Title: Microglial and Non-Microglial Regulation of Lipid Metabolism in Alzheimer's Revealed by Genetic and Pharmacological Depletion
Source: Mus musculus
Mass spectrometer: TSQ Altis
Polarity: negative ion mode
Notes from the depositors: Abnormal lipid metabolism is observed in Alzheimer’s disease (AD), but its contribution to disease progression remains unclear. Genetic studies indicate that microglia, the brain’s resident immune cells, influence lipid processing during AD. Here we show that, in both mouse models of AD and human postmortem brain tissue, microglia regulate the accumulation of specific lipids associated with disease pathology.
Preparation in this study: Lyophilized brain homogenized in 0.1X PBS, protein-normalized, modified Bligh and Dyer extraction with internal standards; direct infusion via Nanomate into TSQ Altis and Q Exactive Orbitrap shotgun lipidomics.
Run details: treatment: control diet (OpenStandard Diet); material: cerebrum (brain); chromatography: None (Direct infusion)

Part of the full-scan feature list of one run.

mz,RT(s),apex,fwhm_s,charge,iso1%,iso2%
660.0,17,6.1e4,25,-,-,-
703.4,17,6.1e4,19,-,-,-
649.4,17,5.6e4,6,-,-,-
957.1,17,5.6e4,12,-,-,-
933.5,17,4.9e4,7,-,-,-
986.6,17,4.8e4,20,-,-,-
954.2,17,4.4e4,24,-,-,-
988.4,17,3.7e4,14,-,-,-
982.9,17,2.5e4,10,-,-,-
627.0,18,8.5e4,17,-,-,-
633.2,18,7.8e4,5,-,-,-
685.6,18,7.6e4,18,-,-,-
659.3,18,7.6e4,15,-,-,-
605.3,18,7.2e4,6,-,-,-
862.4,18,7.1e4,9,-,-,-
799.1,18,5.2e4,22,-,-,-
831.1,18,4.7e4,7,-,-,-
980.8,18,4.5e4,11,-,-,-
999.6,18,2.7e4,9,-,-,-
820.6,18,8.7e4,5,-,-,-
758.4,18,7.5e4,33,-,-,-
736.2,18,7.4e4,8,-,-,-
704.8,18,6.5e4,13,-,-,-
665.0,18,6.4e4,11,-,-,-
878.1,18,4.7e4,8,-,-,-
972.3,18,4.5e4,22,-,-,-
974.2,18,4.3e4,9,-,-,-
715.2,19,9.7e4,14,-,-,-
890.2,19,8.1e4,7,-,-,-
756.4,19,7.4e4,16,-,-,-
629.5,19,7.0e4,15,-,-,-
824.8,19,6.7e4,7,-,-,-
845.2,19,6.6e4,6,-,-,-
702.8,19,6.5e4,7,-,-,-
690.8,19,6.4e4,7,-,-,-
713.8,19,6.4e4,26,-,-,-
847.2,19,6.3e4,20,-,-,-
906.5,19,6.2e4,6,1,84,-
904.9,19,6.2e4,6,-,-,-
797.3,19,5.5e4,8,-,-,-
731.1,19,5.4e4,14,-,-,-
968.8,19,4.8e4,10,-,-,-
857.9,19,4.3e4,8,-,-,-
945.7,19,4.2e4,21,-,-,-
678.0,20,8.4e4,17,-,-,-
840.1,20,7.9e4,18,-,-,-
600.9,20,7.6e4,10,-,-,-
876.1,20,7.2e4,8,-,-,-
996.9,20,6.9e4,8,-,-,-
753.7,20,6.7e4,7,-,-,-
808.0,20,6.5e4,5,1,70,-
668.1,20,6.2e4,31,-,-,-
743.6,20,5.8e4,10,-,-,-
786.0,20,5.8e4,8,-,-,-
850.4,20,5.6e4,24,-,-,-
871.7,20,4.3e4,14,-,-,-
805.4,20,3.9e4,5,-,-,-
965.0,20,3.6e4,4,-,-,-
786.5,21,8.3e4,18,1,80,-
653.3,21,8.0e4,5,-,-,-
656.6,21,6.5e4,7,-,-,-
615.1,21,6.2e4,20,-,-,-
714.8,21,5.8e4,22,-,-,-
884.4,21,5.6e4,22,-,-,-
866.4,21,5.6e4,14,-,-,-
705.6,21,5.1e4,6,-,-,-
643.2,21,4.6e4,9,-,-,-
977.0,21,3.8e4,12,-,-,-
937.6,21,3.4e4,8,-,-,-
602.9,22,1.1e5,15,-,-,-
762.6,22,1.1e5,17,1,69,-
823.1,22,7.4e4,7,-,-,-
755.6,22,7.2e4,13,-,-,-
889.2,22,6.3e4,9,-,-,-
638.2,22,5.0e4,13,-,-,-
981.3,22,4.9e4,5,-,-,-
842.4,22,4.8e4,10,-,-,-
899.5,22,4.5e4,14,-,-,-
914.6,22,4.3e4,10,-,-,-
684.4,22,1.1e5,12,-,-,-
701.5,22,7.9e4,10,-,-,-
810.6,22,7.8e4,14,-,-,-
856.8,22,6.1e4,22,-,-,-
721.9,22,5.8e4,7,-,-,-
760.2,22,5.6e4,9,-,-,-
807.0,22,5.0e4,18,-,-,-
956.6,22,4.1e4,20,1,97,-
727.6,23,1.1e5,10,-,-,-
613.1,23,8.8e4,10,-,-,-
772.3,23,8.6e4,31,-,-,-
688.2,23,7.6e4,7,-,-,-
620.2,23,6.9e4,7,-,-,-
778.0,23,6.8e4,14,-,-,-
916.6,23,6.3e4,5,-,-,-
607.4,23,6.2e4,4,-,-,-
622.0,23,5.7e4,22,-,-,-
912.7,23,5.3e4,4,-,-,-
733.6,23,5.3e4,7,-,-,-
897.6,23,5.2e4,6,-,-,-
934.6,23,3.9e4,10,1,90,-
737.1,24,7.9e4,9,-,-,-
780.6,24,7.8e4,10,-,-,-
707.9,24,7.8e4,14,-,-,-
680.7,24,7.0e4,5,-,-,-
762.1,24,6.9e4,5,-,-,-
825.1,24,6.8e4,7,-,-,-
667.7,24,6.6e4,10,-,-,-
986.1,24,6.0e4,5,-,-,-
817.2,24,5.5e4,12,-,-,-
802.3,24,5.5e4,8,-,-,-
959.4,24,4.8e4,10,-,-,-
869.7,24,3.4e4,10,-,-,-
619.3,25,8.4e4,3,-,-,-
661.1,25,7.4e4,8,-,-,-
649.9,25,7.1e4,22,-,-,-
851.6,25,6.4e4,18,-,-,-
839.0,25,6.2e4,14,-,-,-
655.4,25,5.8e4,25,-,-,-
967.5,25,5.5e4,6,-,-,-
783.2,25,5.1e4,10,-,-,-
800.2,25,4.3e4,12,-,-,-
936.7,25,4.2e4,14,-,-,-
948.6,25,3.0e4,10,-,-,-
632.4,26,8.0e4,21,-,-,-
946.2,26,7.2e4,13,-,-,-
781.5,26,7.1e4,8,-,-,-
769.9,26,6.7e4,4,-,-,-
798.1,26,6.2e4,12,-,-,-
712.3,26,6.1e4,14,-,-,-
640.4,26,5.9e4,14,-,-,-
887.1,26,5.9e4,4,-,-,-
927.9,26,5.5e4,8,-,-,-
759.0,26,5.1e4,10,-,-,-
964.5,26,4.7e4,4,-,-,-
952.4,26,4.5e4,10,-,-,-
957.2,26,4.3e4,6,-,-,-
891.1,26,3.8e4,6,-,-,-
996.1,26,2.7e4,6,-,-,-
684.6,26,9.3e4,14,-,-,-
627.9,26,8.4e4,10,-,-,-
700.1,26,7.2e4,15,-,-,-
830.9,26,7.1e4,6,-,-,-
732.1,26,6.5e4,13,-,-,-
768.9,26,5.3e4,4,-,-,-
939.4,26,4.9e4,5,-,-,-
881.1,26,4.9e4,14,-,-,-
706.0,26,4.5e4,10,-,-,-
859.3,26,4.5e4,26,-,-,-
982.5,26,4.3e4,9,-,-,-
875.1,26,4.3e4,9,-,-,-
987.6,26,4.2e4,12,-,-,-
917.0,26,4.0e4,9,-,-,-
603.0,27,8.9e4,30,-,-,-
664.0,27,6.6e4,23,-,-,-
638.9,27,6.6e4,14,-,-,-
735.7,27,6.3e4,5,-,-,-
797.6,27,5.9e4,14,-,-,-
737.8,27,5.2e4,6,-,-,-
990.9,27,5.0e4,4,-,-,-
843.9,27,4.0e4,6,-,-,-
990.1,27,3.9e4,11,-,-,-
926.6,27,3.8e4,25,-,-,-
641.5,28,6.3e4,7,-,-,-
852.1,28,6.0e4,8,-,-,-
904.1,28,4.6e4,16,-,-,-
829.3,28,4.5e4,11,-,-,-
981.1,28,4.2e4,10,-,-,-
691.5,28,4.2e4,8,-,-,-
620.8,29,1.0e5,2,-,-,-
709.2,29,8.0e4,10,-,-,-
635.0,29,7.4e4,30,-,-,-
717.5,29,7.2e4,12,-,-,-
761.5,29,5.9e4,10,-,-,-
805.1,29,5.8e4,7,-,-,-
858.4,29,5.6e4,30,-,-,-
921.3,29,5.1e4,14,-,-,-
987.1,29,5.0e4,8,-,-,-
971.4,29,4.6e4,5,-,-,-
870.3,29,4.0e4,26,-,-,-
793.2,29,3.9e4,8,-,-,-
961.5,29,3.7e4,13,-,-,-
615.6,29,3.2e4,4,-,-,-
976.0,29,2.7e4,7,-,-,-
745.0,30,7.6e4,14,-,-,-
600.7,30,7.6e4,8,-,-,-
804.5,30,7.5e4,6,-,-,-
674.6,30,7.1e4,10,-,-,-
683.0,30,6.8e4,13,-,-,-
823.9,30,6.1e4,5,-,-,-
616.4,30,6.0e4,6,-,-,-
974.2,30,6.0e4,7,-,-,-
633.2,30,5.7e4,10,-,-,-
759.3,30,5.7e4,13,-,-,-
829.9,30,5.5e4,17,-,-,-
871.1,30,5.5e4,9,-,-,-
656.2,30,5.0e4,13,-,-,-
968.1,30,5.0e4,6,-,-,-
865.0,30,4.8e4,11,-,-,-
815.7,30,4.8e4,14,-,-,-
920.7,30,4.3e4,19,-,-,-
